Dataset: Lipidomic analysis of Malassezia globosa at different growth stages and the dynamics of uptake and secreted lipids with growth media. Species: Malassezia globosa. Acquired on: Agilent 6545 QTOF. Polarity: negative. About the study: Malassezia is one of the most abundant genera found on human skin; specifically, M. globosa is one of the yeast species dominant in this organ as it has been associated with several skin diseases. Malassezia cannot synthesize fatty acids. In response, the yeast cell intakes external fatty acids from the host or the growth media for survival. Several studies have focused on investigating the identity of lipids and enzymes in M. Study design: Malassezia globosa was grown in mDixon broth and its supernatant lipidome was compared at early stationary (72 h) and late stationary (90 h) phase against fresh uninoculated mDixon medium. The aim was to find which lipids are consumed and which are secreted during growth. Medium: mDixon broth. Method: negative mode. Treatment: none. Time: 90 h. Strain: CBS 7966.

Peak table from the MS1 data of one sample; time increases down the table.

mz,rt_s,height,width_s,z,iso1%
177.017,831,9.5e2,3,-,-
231.013,831,1.1e3,9,-,-
1175.777,832,9.7e2,10,-,-
629.517,832,1.8e3,4,1,50
1095.858,832,1.6e3,5,-,-
129.003,833,9.6e2,3,-,-
415.322,833,8.6e2,11,-,-
128.999,833,1.6e3,7,-,-
105.017,833,1.5e3,5,-,-
417.322,833,1.2e3,9,-,-
265.148,833,9.0e2,2,-,-
233.029,834,1.1e3,2,-,-
128.002,834,1.1e3,7,-,-
1007.899,835,1.3e3,4,1,73
161.005,835,8.5e2,3,-,-
471.381,836,9.0e2,3,-,-
247.061,836,1.3e3,6,-,-
201.055,837,9.6e2,7,-,-
145.016,837,9.6e2,5,-,-
218.053,837,8.4e2,27,-,-
746.615,837,9.2e2,15,-,-
221.024,837,8.7e2,2,-,-
218.015,837,8.4e2,7,-,-
234.027,838,1.6e3,3,-,-
217.035,838,9.8e2,10,-,-
139.007,839,1.5e3,3,-,-
429.287,839,8.4e2,4,-,-
245.029,839,1.1e3,1,-,-
176.020,839,1.1e3,3,-,-
461.328,840,8.5e2,8,-,-
460.315,840,1.2e3,9,-,-
102.006,840,1.0e3,4,-,-
558.333,841,9.6e2,16,-,-
231.012,841,1.1e3,12,-,-
185.010,842,1.0e3,5,-,-
104.000,843,1.1e3,4,-,-
451.294,843,1.2e3,4,-,-
159.022,844,9.1e2,12,-,-
255.234,844,8.4e2,14,-,-
132.013,844,1.5e3,4,-,-
112.007,844,1.2e3,8,-,-
983.993,844,9.6e2,8,-,-
230.015,845,1.1e3,3,-,-
186.956,845,9.2e2,3,-,-
335.013,845,9.1e2,7,-,-
118.997,845,9.8e2,3,-,-
149.005,846,1.8e3,4,-,-
219.049,846,1.3e3,5,-,-
163.003,847,9.8e2,24,-,-
219.012,847,8.4e2,4,-,-
175.021,848,1.6e3,3,-,-
233.030,848,1.0e3,3,-,-
503.321,848,8.6e2,7,-,-
263.036,849,8.4e2,11,-,-
729.617,850,1.7e3,2,-,-
206.015,851,1.4e3,5,-,-
128.999,852,1.5e3,11,-,-
159.032,852,1.1e3,21,-,-
145.016,852,8.9e2,6,-,-
202.999,852,8.3e2,5,-,-
429.303,852,8.8e2,5,-,-
207.011,853,1.1e3,6,-,-
429.286,853,1.0e3,2,-,-
176.019,853,9.7e2,3,-,-
136.862,853,9.0e2,11,-,-
216.015,853,8.3e2,11,-,-
146.012,854,1.7e3,6,-,-
249.021,854,1.6e3,18,-,-
262.039,854,9.8e2,2,-,-
230.015,854,9.5e2,2,-,-
160.009,855,9.0e2,7,-,-
460.314,855,1.1e3,19,-,-
129.004,856,1.1e3,5,-,-
159.024,856,9.0e2,3,-,-
231.013,856,1.3e3,10,-,-
128.002,856,1.2e3,3,-,-
189.022,856,1.1e3,8,-,-
104.021,857,9.2e2,2,-,-
149.004,857,1.5e3,9,-,-
502.324,858,8.5e2,10,-,-
104.997,859,1.7e3,17,-,-
201.022,859,1.4e3,6,-,-
173.010,859,1.2e3,4,-,-
173.028,859,9.2e2,6,-,-
176.005,859,8.4e2,6,-,-
234.027,859,1.4e3,12,-,-
509.460,860,1.2e3,5,1,46
218.053,860,1.2e3,7,-,-
337.207,860,9.2e2,6,-,-
247.062,861,1.5e3,8,-,-
145.049,861,8.3e2,15,-,-
162.007,861,8.7e2,6,-,-
701.556,862,8.8e2,5,1,56
725.535,862,9.3e2,7,-,-
558.332,863,1.4e3,8,-,-
473.311,863,1.1e3,8,-,-
529.322,863,9.0e2,11,-,-
201.056,864,1.4e3,3,-,-
460.313,864,1.5e3,6,-,-
246.065,864,9.7e2,4,-,-
335.013,864,8.5e2,7,-,-
461.331,865,8.6e2,17,-,-
129.003,866,1.0e3,5,-,-
119.025,867,9.1e2,10,-,-
416.326,867,8.6e2,3,-,-
146.012,868,1.9e3,8,-,-
415.323,868,8.9e2,12,-,-
159.021,868,1.0e3,4,-,-
111.010,868,8.4e2,7,-,-
130.040,869,9.2e2,10,-,-
148.008,869,1.0e3,11,-,-
182.988,869,1.2e3,11,-,-
116.026,870,1.2e3,2,-,-
112.007,870,1.4e3,11,-,-
145.049,870,1.1e3,2,-,-
202.998,870,9.8e2,3,-,-
429.303,871,1.1e3,2,-,-
189.021,871,8.6e2,2,-,-
125.899,871,1.1e3,7,-,-
175.020,871,1.1e3,3,-,-
500.326,871,8.9e2,2,-,-
177.016,872,1.1e3,4,-,-
451.293,872,1.1e3,8,-,-
1082.244,872,1.1e3,5,-,-
239.060,872,1.8e3,3,-,-
161.004,872,1.4e3,11,-,-
160.009,872,9.7e2,8,-,-
107.025,872,9.1e2,16,-,-
1079.247,873,1.8e3,4,1,87
1078.248,873,1.2e3,3,-,-
245.028,873,9.0e2,6,-,-
1107.258,873,9.2e2,4,1,72
165.041,874,1.1e3,4,-,-
223.029,874,1.0e3,5,-,-
1167.262,874,8.9e2,6,1,108
109.041,874,1.2e3,6,-,-
159.022,874,8.3e2,4,-,-
529.323,875,9.1e2,14,-,-
262.039,875,9.0e2,2,-,-
193.011,876,9.9e2,4,-,-
176.005,876,1.0e3,4,-,-
218.031,877,1.5e3,9,-,-
443.351,877,9.6e2,7,-,-
219.049,878,1.3e3,2,-,-
429.286,878,9.6e2,5,-,-
709.152,878,8.4e2,7,-,-
104.997,878,1.7e3,5,-,-
532.320,878,9.9e2,8,-,-
192.015,878,8.6e2,5,-,-
206.014,879,1.2e3,5,-,-
176.020,879,9.9e2,6,-,-
231.013,879,1.1e3,13,-,-
1033.260,880,1.5e3,5,1,91
1036.258,880,8.4e2,6,1,56
131.026,880,8.3e2,20,-,-
112.007,882,1.5e3,2,-,-
176.019,883,9.5e2,5,-,-
255.234,883,1.0e3,2,-,-
246.065,884,1.3e3,1,-,-
233.029,884,8.9e2,18,-,-
129.021,885,1.8e3,6,-,-
104.021,886,8.8e2,4,-,-
159.021,887,9.8e2,6,-,-
335.013,887,1.2e3,2,-,-
173.010,887,1.0e3,2,-,-
104.001,888,1.2e3,4,-,-
177.001,888,1.2e3,5,-,-
207.009,889,1.5e3,3,-,-
529.323,889,9.2e2,16,-,-
189.022,890,8.7e2,4,-,-
116.025,890,1.2e3,9,-,-
490.318,891,8.6e2,7,-,-
192.015,891,8.5e2,6,-,-
219.011,891,1.0e3,6,-,-
107.025,891,8.7e2,5,-,-
145.049,891,8.6e2,6,-,-
504.324,891,9.5e2,4,-,-
220.028,892,9.8e2,7,-,-
247.062,893,1.1e3,6,-,-
206.015,894,1.1e3,2,-,-
104.021,895,9.5e2,4,-,-
154.984,895,8.4e2,2,-,-
217.035,896,9.1e2,4,-,-
173.011,896,8.3e2,6,-,-
105.017,897,1.8e3,3,-,-
159.022,898,1.1e3,5,-,-
245.031,898,8.9e2,5,-,-
557.370,898,8.7e2,6,-,-
265.149,899,8.6e2,1,-,-
186.956,899,1.0e3,11,-,-
134.894,899,8.4e2,15,-,-
233.030,900,8.4e2,2,-,-
119.025,900,9.0e2,7,-,-
160.009,901,1.1e3,4,-,-
202.999,902,9.4e2,9,-,-
274.022,902,1.0e3,2,-,-
255.234,905,9.2e2,12,-,-
245.029,905,1.1e3,5,-,-
200.059,905,9.1e2,4,-,-
429.286,906,9.2e2,8,-,-
201.056,906,9.9e2,3,-,-
221.025,906,9.6e2,11,-,-
989.234,906,1.0e3,4,-,-
275.019,906,8.8e2,8,-,-
460.317,907,1.2e3,6,-,-
206.014,907,1.5e3,3,-,-
128.999,907,1.4e3,10,-,-
160.009,907,1.4e3,4,-,-
159.032,907,8.6e2,18,-,-
805.985,908,1.3e3,8,-,-
532.320,908,1.3e3,25,-,-
159.022,908,1.0e3,5,-,-
149.004,908,1.5e3,11,-,-
217.035,908,1.1e3,2,-,-
730.622,908,9.8e2,11,-,-
607.461,908,9.7e2,5,-,-
1175.778,908,1.3e3,8,1,57
262.022,908,1.0e3,2,-,-
501.308,908,8.7e2,8,-,-
265.148,909,1.2e3,7,-,-
220.027,909,9.7e2,5,-,-
418.326,909,8.8e2,3,-,-
231.013,909,1.3e3,13,-,-
165.042,909,1.3e3,2,-,-
326.189,909,1.0e3,9,-,-
163.003,909,1.0e3,11,-,-
202.002,909,9.4e2,12,-,-
116.026,909,1.6e3,2,-,-
234.026,909,1.2e3,6,-,-
230.015,909,1.2e3,8,-,-
118.996,909,9.5e2,22,-,-
445.318,909,8.8e2,7,-,-
451.294,910,1.6e3,6,-,-
129.003,910,1.3e3,5,-,-
219.011,910,1.1e3,5,-,-
490.317,910,9.7e2,6,-,-
461.330,910,9.6e2,14,-,-
416.326,910,1.4e3,3,-,-
459.315,910,1.3e3,7,-,-
185.010,910,8.9e2,11,-,-
218.015,910,8.4e2,12,-,-
247.025,910,1.7e3,12,-,-
462.314,911,9.7e2,10,-,-
156.014,911,1.9e3,10,-,-
262.039,911,1.0e3,10,-,-
130.040,911,9.9e2,11,-,-
415.322,911,1.3e3,7,-,-
223.028,911,1.2e3,7,-,-
239.061,911,1.0e3,15,-,-
278.034,912,8.3e2,12,-,-
472.314,912,9.1e2,18,-,-
248.025,913,1.8e3,14,-,-
142.925,913,1.1e3,22,-,-
557.336,913,9.5e2,21,-,-
111.010,913,9.4e2,2,-,-
529.323,913,1.0e3,11,-,-
219.028,914,1.7e3,7,-,-
158.025,914,8.4e2,5,-,-
413.309,914,1.2e3,5,-,-
123.902,915,1.1e3,2,-,-
161.025,916,9.1e2,1,-,-
218.032,917,1.7e3,9,-,-
109.041,918,1.2e3,2,-,-
129.004,918,1.1e3,2,-,-
503.323,919,1.1e3,8,-,-
429.285,919,9.1e2,5,-,-
502.325,919,9.3e2,23,-,-
173.027,919,8.4e2,8,-,-
174.024,920,1.5e3,11,-,-
221.024,920,1.1e3,8,-,-
182.988,920,1.1e3,12,-,-
265.148,920,1.0e3,6,-,-
119.025,921,8.6e2,2,-,-
957.968,921,8.4e2,9,-,-
562.495,923,9.2e2,5,-,-
246.027,924,1.7e3,2,-,-
458.319,924,8.3e2,19,-,-
131.036,925,9.0e2,4,-,-
200.024,925,8.5e2,7,-,-
176.004,926,9.3e2,1,-,-
132.868,926,1.3e3,3,-,-
239.060,927,1.2e3,2,-,-
189.023,927,8.7e2,3,-,-
105.017,927,1.5e3,8,-,-
220.028,928,1.3e3,3,-,-
490.319,928,9.1e2,12,-,-
161.004,929,9.9e2,18,-,-
219.011,929,1.0e3,11,-,-
176.020,930,1.0e3,17,-,-
235.022,931,1.4e3,2,-,-
472.315,931,8.7e2,7,-,-
260.022,931,9.4e2,3,-,-
263.035,931,9.4e2,5,-,-
193.011,932,8.3e2,2,-,-
247.062,932,1.3e3,11,-,-
502.325,932,8.3e2,13,-,-
107.025,933,9.0e2,2,-,-
532.328,933,9.6e2,4,-,-
255.234,933,8.6e2,6,-,-
207.011,933,1.3e3,8,-,-
145.049,934,1.1e3,6,-,-
217.035,934,1.0e3,6,-,-
230.014,934,9.1e2,2,-,-
160.009,934,8.4e2,7,-,-
161.013,935,9.0e2,3,-,-
192.015,935,1.2e3,1,-,-
983.993,935,9.1e2,28,-,-
118.996,935,8.5e2,22,-,-
149.004,936,1.6e3,2,-,-
159.022,936,1.1e3,18,-,-
201.056,938,1.4e3,10,-,-
134.895,938,1.1e3,13,-,-
217.015,938,8.9e2,11,-,-
116.026,939,8.8e2,6,-,-
313.080,940,9.4e2,6,-,-
239.060,940,1.6e3,4,-,-
1045.810,940,1.2e3,5,-,-
1241.283,940,1.1e3,4,-,-
1242.283,940,1.4e3,3,1,58
223.028,941,1.1e3,5,-,-
219.049,941,1.5e3,5,-,-
231.011,941,1.0e3,1,-,-
501.305,942,1.0e3,4,-,-
165.041,942,1.0e3,5,-,-
1046.813,942,9.0e2,6,-,-
685.591,942,1.1e3,4,-,-
429.285,942,8.8e2,9,-,-
415.322,942,1.1e3,18,-,-
160.009,943,9.2e2,4,-,-
219.029,943,1.7e3,6,-,-
1153.266,945,1.6e3,4,1,103
218.015,946,1.1e3,1,-,-
265.148,946,9.0e2,3,-,-
202.999,946,8.6e2,13,-,-
262.039,946,8.6e2,14,-,-
473.309,947,1.4e3,2,-,-
221.008,947,8.4e2,2,-,-
173.010,947,1.2e3,4,-,-
255.234,948,9.3e2,22,-,-
203.034,948,8.3e2,16,-,-
462.311,949,8.7e2,3,-,-
128.999,950,1.7e3,6,-,-
145.016,950,9.2e2,3,-,-
159.022,951,1.3e3,4,-,-
230.014,951,8.9e2,3,-,-
165.041,952,9.5e2,4,-,-
955.971,952,1.6e3,7,-,-
339.328,952,1.0e3,3,-,-
218.053,952,9.6e2,6,-,-
176.020,952,1.0e3,16,-,-
658.399,953,1.3e3,4,-,-
102.006,953,1.0e3,6,-,-
221.024,953,8.6e2,7,-,-
134.895,953,1.1e3,3,-,-
429.304,953,1.3e3,6,-,-
1107.280,953,1.2e3,5,1,75
233.030,954,1.0e3,6,-,-
192.015,954,1.2e3,3,-,-
231.013,954,1.2e3,9,-,-
517.319,954,1.1e3,3,1,46
170.833,954,1.5e3,12,-,-
502.323,955,8.3e2,17,-,-
501.322,956,8.9e2,12,-,-
235.023,957,1.3e3,5,-,-
161.004,958,1.5e3,4,-,-
193.011,958,9.3e2,8,-,-
221.025,958,1.0e3,5,-,-
186.957,959,9.4e2,10,-,-
247.061,959,1.4e3,6,-,-
246.026,960,1.2e3,9,-,-
102.005,960,1.0e3,3,-,-
428.308,960,8.5e2,5,-,-
246.065,960,9.8e2,6,-,-
158.029,960,8.5e2,2,-,-
149.004,961,1.6e3,5,-,-
247.024,961,1.0e3,12,-,-
529.322,961,1.2e3,6,-,-
142.925,961,1.1e3,11,-,-
429.285,961,9.2e2,7,-,-
159.021,962,1.0e3,9,-,-
239.060,962,8.7e2,10,-,-
245.028,962,1.0e3,11,-,-
125.899,962,9.9e2,6,-,-
730.621,962,9.3e2,8,-,-
500.322,963,8.5e2,4,-,-
185.010,963,8.3e2,2,-,-
501.307,964,8.6e2,4,-,-
217.035,964,1.0e3,13,-,-
217.011,964,9.0e2,3,-,-
177.001,964,9.4e2,6,-,-
501.311,965,1.1e3,4,-,-
102.005,965,1.1e3,5,-,-
265.149,965,1.1e3,8,-,-
609.561,965,9.2e2,6,-,-
339.329,965,8.6e2,10,-,-
220.027,966,1.2e3,10,-,-
202.998,966,1.1e3,4,-,-
192.014,967,1.2e3,3,-,-
176.006,967,9.3e2,17,-,-
223.027,968,9.7e2,6,-,-
